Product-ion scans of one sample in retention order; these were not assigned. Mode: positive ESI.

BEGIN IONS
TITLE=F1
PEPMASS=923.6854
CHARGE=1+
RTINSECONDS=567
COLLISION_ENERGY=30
184.073 100
524.311 8
806.576 7
300.016 7
301.011 6
504.348 5
525.315 4
END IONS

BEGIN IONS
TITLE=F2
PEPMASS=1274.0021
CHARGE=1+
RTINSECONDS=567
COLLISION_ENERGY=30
184.074 100
980.874 65
1214.243 62
267.182 57
END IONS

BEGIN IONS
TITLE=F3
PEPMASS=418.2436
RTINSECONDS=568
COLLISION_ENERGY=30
265.211 100
62.032 85
54.975 84
99.045 84
END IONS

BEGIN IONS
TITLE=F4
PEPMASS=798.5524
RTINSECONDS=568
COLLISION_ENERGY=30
184.073 100
645.485 11
106.105 10
146.982 8
220.956 8
END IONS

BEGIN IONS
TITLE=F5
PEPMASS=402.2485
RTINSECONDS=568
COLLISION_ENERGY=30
272.699 100
364.249 98
131.136 94
108.072 81
END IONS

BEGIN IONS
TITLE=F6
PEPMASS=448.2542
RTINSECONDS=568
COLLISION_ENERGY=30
308.495 100
147.850 93
68.708 85
310.899 84
283.602 78
151.091 76
END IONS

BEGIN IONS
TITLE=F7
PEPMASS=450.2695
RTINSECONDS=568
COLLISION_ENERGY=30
325.021 100
126.058 99
102.861 93
332.915 91
153.936 90
END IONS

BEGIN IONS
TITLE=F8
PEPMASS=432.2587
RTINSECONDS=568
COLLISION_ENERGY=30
73.417 100
126.899 86
102.195 81
319.440 79
418.879 78
END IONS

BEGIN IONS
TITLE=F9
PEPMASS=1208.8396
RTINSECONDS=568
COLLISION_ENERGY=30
184.072 100
524.319 21
857.222 16
481.486 15
146.981 15
432.756 14
988.836 14
END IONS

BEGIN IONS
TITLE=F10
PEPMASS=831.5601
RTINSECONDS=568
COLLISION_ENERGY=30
184.073 100
648.496 10
647.493 7
146.982 7
END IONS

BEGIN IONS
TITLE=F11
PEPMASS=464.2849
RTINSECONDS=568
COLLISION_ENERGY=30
85.044 100
255.173 96
196.776 86
125.096 82
END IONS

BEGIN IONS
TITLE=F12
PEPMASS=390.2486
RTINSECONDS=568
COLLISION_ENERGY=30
149.023 100
271.710 16
316.810 16
70.032 16
80.078 15
355.952 15
END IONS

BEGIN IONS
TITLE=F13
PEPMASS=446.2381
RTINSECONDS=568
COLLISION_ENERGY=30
290.800 100
136.944 90
276.261 89
148.859 88
119.885 81
88.111 77
END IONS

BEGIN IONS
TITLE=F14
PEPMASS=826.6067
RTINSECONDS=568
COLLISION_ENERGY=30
184.073 100
524.315 13
504.346 11
525.318 8
505.349 7
768.558 5
124.999 4
END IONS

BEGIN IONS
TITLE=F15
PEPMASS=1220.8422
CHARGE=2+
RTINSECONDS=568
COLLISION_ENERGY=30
184.073 100
645.484 25
828.548 20
806.569 13
524.314 13
769.479 12
829.550 11
646.488 11
185.076 6
770.485 5
504.346 4
525.314 4
END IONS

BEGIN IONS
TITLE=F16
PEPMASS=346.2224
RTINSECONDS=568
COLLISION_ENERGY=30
114.719 100
66.326 83
104.701 79
55.997 76
END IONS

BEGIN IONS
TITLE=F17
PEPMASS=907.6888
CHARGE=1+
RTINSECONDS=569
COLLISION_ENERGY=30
184.074 100
209.901 38
121.807 36
708.305 34
96.172 33
192.377 30
END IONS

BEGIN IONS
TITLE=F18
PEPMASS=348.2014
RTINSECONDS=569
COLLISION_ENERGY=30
315.676 100
113.987 94
164.805 93
102.381 85
76.232 85
109.608 83
63.200 82
END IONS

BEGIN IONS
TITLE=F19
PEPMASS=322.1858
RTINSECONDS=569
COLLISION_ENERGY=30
65.683 100
216.118 90
64.488 82
50.829 72
END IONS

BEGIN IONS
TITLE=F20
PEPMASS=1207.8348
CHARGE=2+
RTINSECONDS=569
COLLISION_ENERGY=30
184.073 100
645.482 17
1903.306 12
806.577 10
1893.057 10
802.539 10
237.632 9
934.826 9
491.063 9
524.314 9
501.308 9
626.971 9
220.756 9
END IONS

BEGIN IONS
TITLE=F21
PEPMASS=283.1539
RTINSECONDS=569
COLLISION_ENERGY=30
215.174 100
54.635 96
END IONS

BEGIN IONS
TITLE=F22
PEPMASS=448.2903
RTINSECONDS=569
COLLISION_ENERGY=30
292.970 100
139.956 96
97.074 91
360.737 90
71.876 89
END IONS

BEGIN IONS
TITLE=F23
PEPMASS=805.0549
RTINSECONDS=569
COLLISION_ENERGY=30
184.073 100
86.096 5
END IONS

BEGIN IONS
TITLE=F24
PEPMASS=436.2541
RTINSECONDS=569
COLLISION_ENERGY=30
252.365 100
250.943 100
108.733 97
END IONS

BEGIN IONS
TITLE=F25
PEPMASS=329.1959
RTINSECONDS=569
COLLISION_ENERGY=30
105.383 100
171.236 98
216.813 82
58.165 82
113.439 80
60.802 78
66.757 77
64.594 73
80.650 72
217.923 71
96.334 70
END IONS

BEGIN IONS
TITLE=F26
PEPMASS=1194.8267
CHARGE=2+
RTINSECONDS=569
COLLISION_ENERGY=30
184.074 100
2249.735 44
733.865 37
309.981 35
305.551 31
870.800 30
251.649 29
285.571 29
326.491 29
END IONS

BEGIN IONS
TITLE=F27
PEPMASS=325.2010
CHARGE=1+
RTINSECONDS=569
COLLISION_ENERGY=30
52.541 100
73.484 91
END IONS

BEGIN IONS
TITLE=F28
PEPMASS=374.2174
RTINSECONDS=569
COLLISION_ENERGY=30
53.877 100
163.025 95
86.701 82
138.054 80
53.571 79
125.603 78
END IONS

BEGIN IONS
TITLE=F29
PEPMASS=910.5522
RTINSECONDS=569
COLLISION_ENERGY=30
645.487 100
769.479 72
184.073 59
828.558 50
868.524 32
116.042 30
292.359 27
END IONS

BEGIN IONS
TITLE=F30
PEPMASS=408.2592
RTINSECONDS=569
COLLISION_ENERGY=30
51.809 100
61.180 93
96.869 91
98.047 89
192.846 89
END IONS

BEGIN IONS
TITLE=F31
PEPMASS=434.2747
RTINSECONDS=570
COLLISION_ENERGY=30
83.380 100
81.414 91
130.298 90
99.710 89
59.733 87
219.426 86
113.752 84
94.999 84
185.483 83
END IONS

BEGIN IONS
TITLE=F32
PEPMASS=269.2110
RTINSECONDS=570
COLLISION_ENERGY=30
68.879 100
70.929 96
58.938 89
116.875 84
END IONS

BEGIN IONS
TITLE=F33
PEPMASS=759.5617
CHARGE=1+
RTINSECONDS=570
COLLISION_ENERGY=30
184.073 100
185.077 34
186.078 24
570.549 10
END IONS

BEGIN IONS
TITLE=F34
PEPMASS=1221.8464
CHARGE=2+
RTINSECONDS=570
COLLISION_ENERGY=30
184.073 100
645.487 24
646.492 18
828.550 14
829.554 12
770.485 10
524.315 9
185.077 9
830.560 9
769.477 9
647.494 8
807.574 7
525.322 7
806.576 7
505.353 6
504.346 6
570.081 5
2249.108 4
END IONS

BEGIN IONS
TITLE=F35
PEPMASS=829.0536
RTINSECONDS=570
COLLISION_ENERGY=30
645.485 100
146.982 69
646.489 47
769.477 28
770.481 15
623.504 10
339.289 6
487.222 4
624.506 4
END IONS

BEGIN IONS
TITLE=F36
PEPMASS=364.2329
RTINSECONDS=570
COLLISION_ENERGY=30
61.934 100
292.194 89
108.924 82
112.845 78
132.135 77
52.051 76
END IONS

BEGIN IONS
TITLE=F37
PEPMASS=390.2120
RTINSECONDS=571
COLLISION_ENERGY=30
149.023 100
175.252 17
118.119 16
85.926 15
50.776 15
144.757 15
99.641 15
52.120 14
60.409 14
260.625 14
135.195 14
END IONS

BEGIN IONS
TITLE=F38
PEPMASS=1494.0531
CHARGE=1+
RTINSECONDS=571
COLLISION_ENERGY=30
184.073 100
806.565 8
184.053 6
150.961 5
END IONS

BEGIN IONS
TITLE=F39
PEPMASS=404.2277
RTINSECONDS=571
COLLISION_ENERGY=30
104.411 100
82.139 86
165.055 82
132.946 80
78.200 79
60.986 78
END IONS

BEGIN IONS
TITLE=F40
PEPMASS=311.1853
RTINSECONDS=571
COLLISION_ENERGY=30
159.117 100
130.036 99
106.115 98
59.596 93
210.632 80
END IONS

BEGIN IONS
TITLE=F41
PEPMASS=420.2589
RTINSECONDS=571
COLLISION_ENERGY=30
205.095 100
156.185 95
141.120 88
98.083 88
END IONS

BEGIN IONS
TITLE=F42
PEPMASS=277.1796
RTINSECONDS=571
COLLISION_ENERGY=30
63.632 100
114.033 97
234.418 93
99.770 86
53.805 83
98.188 82
114.362 79
END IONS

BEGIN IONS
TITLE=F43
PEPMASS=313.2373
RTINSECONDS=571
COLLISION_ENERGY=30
248.084 100
280.076 97
51.939 94
268.728 91
END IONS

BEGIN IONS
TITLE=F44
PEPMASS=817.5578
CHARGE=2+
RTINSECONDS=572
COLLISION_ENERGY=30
184.073 100
645.485 17
828.548 9
524.311 8
646.487 8
769.479 7
829.552 5
504.347 5
185.077 4
END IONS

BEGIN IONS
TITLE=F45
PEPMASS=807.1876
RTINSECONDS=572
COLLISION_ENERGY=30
184.073 100
185.077 4
END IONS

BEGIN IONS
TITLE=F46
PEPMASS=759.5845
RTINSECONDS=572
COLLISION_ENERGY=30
184.073 100
185.077 36
186.077 22
570.549 10
86.096 6
END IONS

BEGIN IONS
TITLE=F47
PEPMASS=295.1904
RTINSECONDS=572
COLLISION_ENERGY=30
210.133 100
62.786 96
119.353 90
204.758 85
59.205 85
END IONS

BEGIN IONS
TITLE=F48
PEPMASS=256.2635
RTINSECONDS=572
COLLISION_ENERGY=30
256.264 100
123.673 31
111.043 30
182.841 29
83.770 26
128.760 24
55.220 23
END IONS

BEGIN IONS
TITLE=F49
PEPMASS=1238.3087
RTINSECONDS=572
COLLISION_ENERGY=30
184.073 100
524.317 59
504.343 49
525.318 20
505.350 15
363.985 15
198.089 13
365.979 10
863.466 9
221.173 9
795.304 8
735.641 8
END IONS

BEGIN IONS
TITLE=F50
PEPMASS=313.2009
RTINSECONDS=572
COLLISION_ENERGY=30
284.548 100
145.301 97
99.212 92
265.013 88
END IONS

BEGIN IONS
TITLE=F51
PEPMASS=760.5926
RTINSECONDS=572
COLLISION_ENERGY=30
184.073 100
185.077 34
186.078 28
212.756 17
743.712 16
206.119 15
END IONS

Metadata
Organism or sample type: Caenorhabditis elegans
Mass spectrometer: Thermo Orbitrap ID-X Tribrid
This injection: medium: NGM plates with OP50, 51 mM NaCl; material: whole worms (day 1 adults); time: day 1 adult; genotype: osm-8(dr170) ptr-23(dr180) double mutant; method: positive mode lipidomics, C18; chromatography: Reversed phase; Thermo Accucore Vanquish C18+ UHPLC (100 x 2.1mm, 1.5um)
Study: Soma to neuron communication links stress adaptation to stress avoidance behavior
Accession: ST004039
